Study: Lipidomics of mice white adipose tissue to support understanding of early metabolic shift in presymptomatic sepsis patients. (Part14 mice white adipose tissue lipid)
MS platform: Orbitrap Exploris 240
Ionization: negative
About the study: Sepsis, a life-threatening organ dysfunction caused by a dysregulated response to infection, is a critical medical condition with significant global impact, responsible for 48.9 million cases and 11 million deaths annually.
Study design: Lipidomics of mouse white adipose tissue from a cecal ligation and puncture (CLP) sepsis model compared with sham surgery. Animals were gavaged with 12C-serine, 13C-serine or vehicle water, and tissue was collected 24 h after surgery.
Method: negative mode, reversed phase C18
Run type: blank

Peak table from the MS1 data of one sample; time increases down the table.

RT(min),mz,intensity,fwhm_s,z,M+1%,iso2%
11.44,450.845,2.5e4,11,-,-,-
11.44,247.983,2.3e4,9,-,-,-
11.46,702.749,2.9e4,5,-,-,-
11.46,563.832,2.7e4,15,-,-,-
11.46,661.997,2.6e4,20,-,-,-
11.46,387.876,2.5e4,7,-,-,-
11.46,953.235,2.4e4,4,-,-,-
11.46,458.861,2.4e4,11,-,-,-
11.46,248.849,2.4e4,7,-,-,-
11.46,712.774,2.3e4,15,-,-,-
11.49,634.760,3.1e4,63,-,-,-
11.50,525.866,2.9e4,68,-,-,-
11.50,577.085,2.8e4,13,-,-,-
11.51,628.806,3.5e4,89,-,-,-
11.51,500.141,2.7e4,10,-,-,-
11.52,400.783,2.5e4,32,-,-,-
11.53,514.833,3.7e4,36,-,-,-
11.53,227.493,2.7e4,81,-,-,-
11.53,254.917,2.4e4,9,-,-,-
11.54,616.840,2.9e4,9,-,-,-
11.54,243.947,2.5e4,34,-,-,-
11.54,204.957,2.5e4,12,-,-,-
11.55,354.913,3.5e4,75,-,-,-
11.55,680.757,3.2e4,24,-,-,-
11.55,609.826,3.0e4,25,-,-,-
11.55,238.871,2.5e4,3,-,-,-
11.56,660.000,2.5e4,10,-,-,-
11.57,387.097,2.8e4,27,-,-,-
11.57,589.834,2.4e4,25,-,-,-
11.58,303.913,2.4e4,8,-,-,-
11.58,393.171,2.4e4,14,-,-,-
11.59,462.879,3.1e4,17,-,-,-
11.61,564.829,2.5e4,5,-,-,-
11.62,291.200,3.0e4,53,-,-,-
11.62,745.138,2.7e4,5,-,-,-
11.62,206.979,2.4e4,4,-,-,-
11.63,227.796,4.2e4,4,-,-,-
11.63,492.831,3.0e4,37,-,-,-
11.63,405.864,2.7e4,72,-,-,-
11.64,250.981,3.7e4,23,-,-,-
11.64,223.899,3.5e4,7,-,-,-
11.64,951.233,3.4e4,7,-,-,-
11.64,361.889,3.2e4,39,-,-,-
11.64,262.857,3.0e4,34,-,-,-
11.64,227.925,2.6e4,9,-,-,-
11.64,454.134,2.4e4,12,-,-,-
11.65,343.910,4.1e4,112,-,-,-
11.65,390.873,2.8e4,27,-,-,-
11.65,671.796,2.4e4,4,-,-,-
11.65,361.970,2.3e4,11,-,-,-
11.66,660.824,2.7e4,22,-,-,-
11.66,306.919,2.5e4,8,-,-,-
11.67,491.830,2.3e4,27,-,-,-
11.69,748.744,2.6e4,9,-,-,-
11.69,204.957,2.5e4,19,-,-,-
11.69,593.853,2.4e4,4,-,-,-
11.71,315.075,3.3e4,35,-,-,-
11.72,879.215,2.6e4,14,-,-,-
11.72,229.881,2.4e4,11,-,-,-
11.72,280.905,2.3e4,47,-,-,-
11.73,309.174,2.8e4,41,-,-,-
11.73,227.931,2.5e4,7,-,-,-
11.75,458.129,2.8e4,6,-,-,-
11.75,660.000,2.6e4,4,-,-,-
11.76,622.856,3.9e4,75,-,-,-
11.76,560.820,3.7e4,19,-,-,-
11.76,355.855,3.0e4,9,-,-,-
11.76,519.850,2.7e4,7,-,-,-
11.76,953.233,2.6e4,4,-,-,-
11.76,712.776,2.5e4,8,-,-,-
11.76,203.060,2.4e4,18,-,-,-
11.76,448.099,2.3e4,20,-,-,-
11.77,573.789,2.9e4,15,-,-,-
11.77,479.800,2.4e4,10,-,-,-
11.77,952.234,2.4e4,5,-,-,-
11.78,635.760,2.5e4,29,-,-,-
11.79,603.809,3.2e4,52,-,-,-
11.79,384.875,2.9e4,37,-,-,-
11.79,319.889,2.9e4,29,-,-,-
11.79,500.141,2.8e4,18,-,-,-
11.80,277.821,3.2e4,35,-,-,-
11.80,233.931,3.1e4,15,-,-,-
11.80,684.826,3.1e4,4,-,-,-
11.80,298.156,2.4e4,29,-,-,-
11.80,447.923,2.4e4,16,-,-,-
11.82,223.848,2.4e4,32,-,-,-
11.84,423.842,2.4e4,5,-,-,-
11.84,236.759,2.3e4,15,-,-,-
11.86,460.875,2.4e4,7,-,-,-
11.87,243.947,2.9e4,17,-,-,-
11.87,589.833,2.7e4,4,-,-,-
11.88,462.879,2.7e4,7,-,-,-
11.88,301.944,2.3e4,6,-,-,-
11.89,262.893,2.6e4,5,-,-,-
11.89,588.821,2.5e4,11,-,-,-
11.92,634.761,4.7e4,12,-,-,-
11.92,342.824,3.2e4,46,-,-,-
11.92,617.226,3.2e4,54,-,-,-
11.92,805.196,2.9e4,38,-,-,-
11.92,306.859,2.3e4,29,-,-,-
11.93,631.818,3.6e4,42,-,-,-
11.93,712.838,2.5e4,19,-,-,-
11.93,595.121,2.3e4,5,-,-,-
11.94,454.134,2.4e4,27,-,-,-
11.95,634.822,2.9e4,18,-,-,-
11.95,693.790,2.7e4,31,-,-,-
11.95,566.775,2.5e4,4,-,-,-
11.96,222.985,3.1e4,89,-,-,-
11.98,587.978,3.0e4,29,-,-,-
11.98,429.877,2.5e4,5,-,-,-
11.99,563.832,3.1e4,45,-,-,-
11.99,879.215,2.3e4,7,-,-,-
12.00,362.940,3.4e4,7,-,-,-
12.00,951.235,2.9e4,27,-,-,-
12.00,219.838,2.5e4,9,-,-,-
12.02,569.846,2.8e4,45,-,-,-
12.03,393.172,2.7e4,24,-,-,-
12.03,437.848,2.4e4,3,-,-,-
12.03,303.913,2.4e4,9,-,-,-
12.04,370.886,2.8e4,11,-,-,-
12.04,233.930,2.4e4,17,-,-,-
12.04,621.789,2.3e4,29,-,-,-
12.06,744.140,3.3e4,108,-,-,-
12.06,637.768,2.3e4,14,-,-,-
12.07,331.979,2.7e4,31,-,-,-
12.09,411.881,2.6e4,7,-,-,-
12.10,504.804,2.8e4,14,-,-,-
12.10,521.846,2.5e4,11,-,-,-
12.11,213.870,3.4e4,33,-,-,-
12.11,281.950,3.2e4,56,-,-,-
12.13,251.787,2.6e4,8,-,-,-
12.13,208.837,2.5e4,13,-,-,-
12.14,308.936,3.0e4,7,-,-,-
12.15,204.957,2.5e4,10,-,-,-
12.15,745.138,2.4e4,4,-,-,-
12.16,227.494,2.7e4,34,-,-,-
12.16,238.932,2.5e4,12,-,-,-
12.16,879.216,2.3e4,5,-,-,-
12.18,280.905,2.9e4,28,-,-,-
12.19,748.743,3.1e4,29,-,-,-
12.19,381.859,2.6e4,21,-,-,-
12.20,491.830,3.1e4,8,-,-,-
12.20,805.195,3.0e4,36,-,-,-
12.20,585.820,2.6e4,7,-,-,-
12.20,565.281,2.6e4,11,-,-,-
12.21,582.881,2.3e4,8,-,-,-
12.22,660.000,2.8e4,17,-,-,-
12.22,450.844,2.7e4,23,-,-,-
12.22,387.097,2.7e4,40,-,-,-
12.22,411.881,2.5e4,4,-,-,-
12.22,706.760,2.4e4,12,-,-,-
12.22,236.759,2.3e4,19,-,-,-
12.24,513.169,2.9e4,27,-,-,-
12.24,616.839,2.8e4,8,-,-,-
12.25,722.795,3.9e4,17,-,-,-
12.25,436.816,2.5e4,14,-,-,-
12.25,587.837,2.5e4,5,-,-,-
12.27,878.216,3.4e4,25,1,61,-
12.27,304.940,3.2e4,37,-,-,-
12.27,366.906,2.3e4,6,-,-,-
12.28,491.359,3.6e4,18,-,-,-
12.29,634.823,2.5e4,6,-,-,-
12.29,462.879,2.4e4,19,-,-,-
12.29,432.858,2.4e4,7,-,-,-
12.30,680.756,3.6e4,21,-,-,-
12.30,755.760,3.4e4,15,-,-,-
12.30,541.839,3.3e4,40,-,-,-
12.30,208.936,2.9e4,35,-,-,-
12.31,241.057,2.9e4,54,-,-,-
12.31,641.775,2.4e4,3,-,-,-
12.32,466.160,2.4e4,17,-,-,-
12.32,405.864,2.4e4,5,-,-,-
12.32,318.851,2.4e4,9,-,-,-
12.34,644.788,3.4e4,16,-,-,-
12.34,671.797,2.5e4,11,-,-,-
12.34,229.881,2.4e4,31,-,-,-
12.36,319.889,3.5e4,17,-,-,-
12.36,612.768,2.5e4,3,-,-,-
12.36,587.978,2.4e4,13,-,-,-
12.37,302.899,2.4e4,7,-,-,-
12.38,635.760,3.0e4,16,-,-,-
12.38,436.877,2.7e4,33,-,-,-
12.38,203.978,2.5e4,51,-,-,-
12.39,309.174,3.7e4,23,-,-,-
12.39,247.983,2.7e4,15,-,-,-
12.41,272.959,2.9e4,43,-,-,-
12.41,361.889,2.8e4,50,-,-,-
12.41,370.002,2.4e4,7,-,-,-
12.42,238.858,2.4e4,11,-,-,-
12.42,233.931,2.3e4,9,-,-,-
12.43,247.840,2.9e4,46,-,-,-
12.43,693.790,2.5e4,6,-,-,-
12.43,320.876,2.4e4,12,-,-,-
12.43,423.843,2.3e4,5,-,-,-
12.45,574.177,3.1e4,25,-,-,-
12.45,458.861,2.8e4,15,-,-,-
12.45,436.816,2.7e4,13,-,-,-
12.45,241.882,2.7e4,41,-,-,-
12.45,479.800,2.6e4,35,-,-,-
12.45,266.968,2.5e4,8,-,-,-
